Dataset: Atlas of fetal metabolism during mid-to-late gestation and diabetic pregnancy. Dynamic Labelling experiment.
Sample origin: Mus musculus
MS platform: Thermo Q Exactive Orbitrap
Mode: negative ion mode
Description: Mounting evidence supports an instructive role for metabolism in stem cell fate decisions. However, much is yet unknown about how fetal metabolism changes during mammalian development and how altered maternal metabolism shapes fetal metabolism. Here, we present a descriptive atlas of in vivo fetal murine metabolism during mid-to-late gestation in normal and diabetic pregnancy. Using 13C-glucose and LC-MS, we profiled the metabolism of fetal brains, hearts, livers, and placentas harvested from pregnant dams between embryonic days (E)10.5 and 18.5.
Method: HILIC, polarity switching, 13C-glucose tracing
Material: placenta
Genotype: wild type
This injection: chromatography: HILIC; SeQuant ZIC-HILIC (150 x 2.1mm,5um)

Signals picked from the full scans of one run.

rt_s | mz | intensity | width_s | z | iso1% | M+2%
484 | 287.9862 | 7.6e4 | 12 | - | - | -
484 | 390.9803 | 7.4e4 | 22 | - | - | -
484 | 185.0557 | 6.9e4 | 16 | - | - | -
484 | 308.0620 | 5.5e4 | 13 | - | - | -
484 | 294.9925 | 4.8e4 | 63 | - | - | -
484 | 533.1343 | 3.4e4 | 19 | - | - | -
484 | 264.0402 | 2.8e4 | 12 | - | - | -
484 | 551.1455 | 2.8e4 | 16 | - | - | -
487 | 266.0041 | 2.1e5 | 13 | - | - | -
487 | 294.0506 | 1.8e5 | 13 | - | - | -
487 | 213.0158 | 7.2e4 | 19 | - | - | -
487 | 132.0331 | 6.9e4 | 19 | - | - | -
487 | 423.0290 | 5.8e4 | 16 | - | - | -
487 | 177.0391 | 4.7e4 | 22 | - | - | -
487 | 157.0604 | 4.3e4 | 35 | - | - | -
487 | 304.0780 | 4.3e4 | 19 | - | - | -
487 | 301.9651 | 3.2e4 | 19 | - | - | -
487 | 176.9344 | 1.9e4 | 13 | - | - | -
491 | 174.0308 | 1.7e5 | 13 | - | - | -
491 | 474.1450 | 1.4e5 | 22 | 1 | 25 | -
491 | 135.0389 | 1.1e5 | 16 | - | - | -
491 | 315.0952 | 1.1e5 | 16 | - | - | -
491 | 71.0124 | 1.0e5 | 28 | - | - | -
491 | 175.0367 | 8.0e4 | 16 | - | - | -
491 | 410.0974 | 7.7e4 | 19 | - | - | -
491 | 174.0497 | 7.2e4 | 13 | - | - | -
491 | 142.0497 | 6.5e4 | 28 | - | - | -
491 | 133.0260 | 6.4e4 | 19 | - | - | -
491 | 229.0279 | 4.6e4 | 19 | - | - | -
491 | 279.0261 | 3.3e4 | 13 | - | - | -
491 | 107.0350 | 2.5e4 | 29 | - | - | -
491 | 226.0476 | 2.2e4 | 13 | - | - | -
491 | 148.0424 | 2.1e4 | 16 | - | - | -
491 | 78.9655 | 1.9e4 | 45 | - | - | -
494 | 183.0399 | 3.1e5 | 22 | 1 | 8 | -
494 | 337.0774 | 2.8e5 | 16 | - | - | -
494 | 272.0535 | 2.6e5 | 16 | 1 | 9 | -
494 | 329.0595 | 2.3e5 | 13 | - | - | -
494 | 122.9839 | 1.9e5 | 19 | - | - | -
494 | 343.0901 | 1.5e5 | 16 | - | - | -
494 | 169.0606 | 1.3e5 | 25 | - | - | -
494 | 309.0309 | 1.2e5 | 13 | - | - | -
494 | 195.0401 | 1.2e5 | 22 | - | - | -
494 | 168.0418 | 1.2e5 | 19 | - | - | -
494 | 213.0506 | 9.9e4 | 22 | - | - | -
494 | 139.0500 | 9.8e4 | 25 | - | - | -
494 | 196.0216 | 9.4e4 | 16 | - | - | -
494 | 382.0995 | 8.5e4 | 16 | - | - | -
494 | 520.1429 | 7.9e4 | 13 | - | - | -
494 | 221.0657 | 7.9e4 | 28 | - | - | -
494 | 250.0488 | 7.8e4 | 25 | - | - | -
494 | 480.1820 | 7.8e4 | 13 | - | - | -
494 | 152.0106 | 7.4e4 | 19 | - | - | -
494 | 343.1168 | 7.3e4 | 13 | - | - | -
494 | 316.1141 | 7.1e4 | 13 | - | - | -
494 | 203.0485 | 5.9e4 | 31 | - | - | -
494 | 303.0228 | 5.7e4 | 13 | - | - | -
494 | 283.1040 | 5.7e4 | 13 | - | - | -
494 | 125.0707 | 5.5e4 | 22 | - | - | -
494 | 95.9604 | 5.2e4 | 19 | - | - | -
494 | 201.0506 | 5.2e4 | 19 | - | - | -
494 | 236.0029 | 4.3e4 | 13 | - | - | -
494 | 280.0351 | 4.1e4 | 16 | - | - | -
494 | 346.0385 | 4.0e4 | 13 | - | - | -
494 | 243.0478 | 3.8e4 | 22 | - | - | -
494 | 320.9866 | 3.7e4 | 13 | - | - | -
494 | 186.0501 | 3.0e4 | 16 | - | - | -
494 | 492.0964 | 2.9e4 | 13 | - | - | -
494 | 132.0372 | 2.7e4 | 13 | - | - | -
494 | 205.9594 | 2.2e4 | 13 | - | - | -
494 | 158.0810 | 1.9e4 | 39 | - | - | -
494 | 269.2482 | 1.7e4 | 36 | - | - | -
497 | 236.0767 | 2.4e5 | 16 | - | - | -
497 | 428.0562 | 1.8e5 | 13 | - | - | -
497 | 132.0235 | 1.5e5 | 19 | - | - | -
497 | 194.0036 | 1.2e5 | 19 | - | - | -
497 | 260.0228 | 9.9e4 | 19 | - | - | -
497 | 131.0336 | 6.8e4 | 31 | - | - | -
497 | 331.0127 | 6.5e4 | 13 | - | - | -
497 | 284.0381 | 5.2e4 | 13 | - | - | -
497 | 169.9850 | 5.0e4 | 16 | - | - | -
497 | 299.9858 | 4.9e4 | 16 | - | - | -
497 | 269.0208 | 4.1e4 | 19 | - | - | -
497 | 132.8665 | 2.4e4 | 29 | - | - | -
497 | 103.0024 | 2.1e4 | 25 | - | - | -
497 | 136.9609 | 1.9e4 | 19 | - | - | -
497 | 162.0476 | 1.9e4 | 13 | - | - | -
497 | 215.0664 | 1.8e4 | 23 | - | - | -
497 | 169.1222 | 1.5e4 | 16 | - | - | -
500 | 209.0293 | 2.1e5 | 35 | - | - | -
500 | 217.0820 | 9.9e4 | 19 | - | - | -
500 | 348.1402 | 5.8e4 | 13 | - | - | -
500 | 348.0385 | 4.9e4 | 19 | - | - | -
500 | 259.9757 | 4.0e4 | 13 | - | - | -
500 | 86.0234 | 3.5e4 | 100 | - | - | -
500 | 118.9502 | 3.4e4 | 26 | - | - | -
500 | 484.1249 | 2.9e4 | 13 | - | - | -
500 | 321.0729 | 2.7e4 | 13 | - | - | -
500 | 180.9507 | 2.6e4 | 19 | - | - | -
500 | 152.9793 | 2.5e4 | 16 | - | - | -
500 | 349.1196 | 2.2e4 | 16 | - | - | -
500 | 112.0108 | 1.9e4 | 22 | - | - | -
500 | 94.9824 | 1.4e4 | 29 | - | - | -
500 | 281.1500 | 1.3e4 | 23 | - | - | -
503 | 295.0193 | 2.0e5 | 16 | - | - | -
503 | 308.0981 | 1.1e5 | 16 | - | - | -
503 | 426.1607 | 7.5e4 | 13 | - | - | -
503 | 176.0552 | 4.2e4 | 16 | - | - | -
503 | 306.0490 | 3.8e4 | 16 | - | - | -
503 | 162.0217 | 3.6e4 | 13 | - | - | -
503 | 244.0325 | 3.0e4 | 23 | - | - | -
503 | 269.0886 | 2.3e4 | 13 | - | - | -
503 | 130.9972 | 2.0e4 | 25 | - | - | -
503 | 84.0078 | 1.6e4 | 36 | - | - | -
506 | 172.9567 | 2.8e5 | 23 | - | - | -
506 | 280.1032 | 2.3e5 | 13 | - | - | -
506 | 224.0225 | 2.1e5 | 16 | - | - | -
506 | 211.0003 | 1.4e5 | 19 | - | - | -
506 | 150.9932 | 1.3e5 | 19 | - | - | -
506 | 174.0153 | 1.2e5 | 16 | - | - | -
506 | 316.0336 | 1.1e5 | 26 | - | - | -
506 | 211.9990 | 1.1e5 | 16 | - | - | -
506 | 258.9204 | 9.3e4 | 29 | - | - | -
506 | 198.0526 | 8.4e4 | 13 | - | - | -
506 | 192.9873 | 8.4e4 | 13 | - | - | -
506 | 198.9532 | 8.1e4 | 42 | - | - | -
506 | 363.9824 | 7.3e4 | 16 | - | - | -
506 | 302.9955 | 6.5e4 | 20 | - | - | -
506 | 122.9662 | 5.2e4 | 29 | - | - | -
506 | 324.9773 | 4.4e4 | 16 | - | - | -
506 | 228.9310 | 3.7e4 | 16 | - | - | -
506 | 215.0462 | 3.6e4 | 29 | - | - | -
506 | 220.9353 | 3.5e4 | 29 | - | - | -
506 | 296.0374 | 2.8e4 | 13 | - | - | -
506 | 162.9592 | 2.6e4 | 13 | - | - | -
506 | 112.0350 | 2.6e4 | 13 | - | - | -
506 | 328.9244 | 2.5e4 | 26 | - | - | -
506 | 144.0289 | 2.3e4 | 16 | - | - | -
506 | 197.9568 | 2.1e4 | 29 | - | - | -
510 | 509.0803 | 3.1e5 | 16 | 1 | 16 | -
510 | 154.9461 | 2.0e5 | 23 | - | - | -
510 | 193.0270 | 1.5e5 | 16 | - | - | -
510 | 296.0857 | 1.4e5 | 13 | - | - | -
510 | 416.0255 | 9.8e4 | 16 | - | - | -
510 | 146.0268 | 9.4e4 | 16 | - | - | -
510 | 166.0134 | 7.9e4 | 13 | - | - | -
510 | 84.0441 | 7.9e4 | 16 | - | - | -
510 | 185.0557 | 7.8e4 | 16 | - | - | -
510 | 248.9830 | 7.7e4 | 13 | - | - | -
510 | 362.0308 | 7.1e4 | 13 | 1 | 29 | -
510 | 212.9616 | 7.0e4 | 13 | - | - | -
510 | 232.9237 | 7.0e4 | 16 | - | - | -
510 | 192.0127 | 6.9e4 | 16 | - | - | -
510 | 256.0932 | 6.0e4 | 13 | - | - | -
510 | 249.9839 | 5.8e4 | 16 | - | - | -
510 | 168.0088 | 5.4e4 | 16 | - | - | -
510 | 326.9602 | 4.7e4 | 13 | - | - | -
510 | 276.9310 | 3.8e4 | 23 | - | - | -
510 | 280.9024 | 3.5e4 | 20 | - | - | -
510 | 173.9563 | 3.0e4 | 19 | - | - | -
510 | 298.9129 | 2.9e4 | 20 | - | - | -
510 | 125.8988 | 2.7e4 | 29 | - | - | -
510 | 194.9388 | 2.6e4 | 13 | - | - | -
510 | 188.9383 | 2.6e4 | 26 | - | - | -
510 | 257.9240 | 2.5e4 | 23 | - | - | -
510 | 134.9718 | 2.4e4 | 16 | - | - | -
510 | 204.9123 | 2.3e4 | 13 | - | - | -
510 | 155.9456 | 2.1e4 | 13 | - | - | -
510 | 250.9471 | 1.9e4 | 22 | - | - | -
510 | 191.0550 | 1.8e4 | 13 | - | - | -
510 | 202.9447 | 1.7e4 | 13 | - | - | -
510 | 259.9201 | 1.6e4 | 19 | - | - | -
513 | 203.0663 | 2.2e5 | 13 | - | - | -
513 | 122.0234 | 1.3e5 | 16 | - | - | -
513 | 336.8976 | 5.7e4 | 26 | 1 | 23 | -
513 | 206.0458 | 5.0e4 | 26 | - | - | -
513 | 204.0503 | 4.8e4 | 20 | - | - | -
513 | 366.9916 | 4.1e4 | 13 | - | - | -
513 | 140.9768 | 3.2e4 | 23 | - | - | -
513 | 90.0264 | 2.8e4 | 39 | - | - | -
513 | 406.9012 | 2.4e4 | 16 | - | - | -
513 | 134.8637 | 1.3e4 | 22 | - | - | -
516 | 401.0048 | 2.0e5 | 13 | - | - | -
516 | 345.0095 | 1.4e5 | 13 | - | - | -
516 | 337.0547 | 1.2e5 | 13 | - | - | -
516 | 92.0331 | 8.2e4 | 20 | - | - | -
516 | 663.0468 | 6.7e4 | 13 | - | - | -
516 | 250.0067 | 6.1e4 | 16 | - | - | -
516 | 161.0079 | 4.5e4 | 13 | - | - | -
516 | 261.0279 | 2.9e4 | 16 | - | - | -
516 | 223.0274 | 1.9e4 | 45 | - | - | -
520 | 232.0096 | 3.1e5 | 16 | - | - | -
520 | 328.9802 | 3.0e5 | 16 | - | - | -
520 | 251.0029 | 2.8e5 | 20 | - | - | -
520 | 253.0493 | 2.6e5 | 17 | - | - | -
520 | 73.0281 | 1.3e5 | 16 | - | - | -
520 | 229.0820 | 1.2e5 | 20 | - | - | -
520 | 103.0387 | 1.2e5 | 17 | - | - | -
520 | 313.0434 | 1.1e5 | 13 | - | - | -
520 | 253.0129 | 1.1e5 | 13 | - | - | -
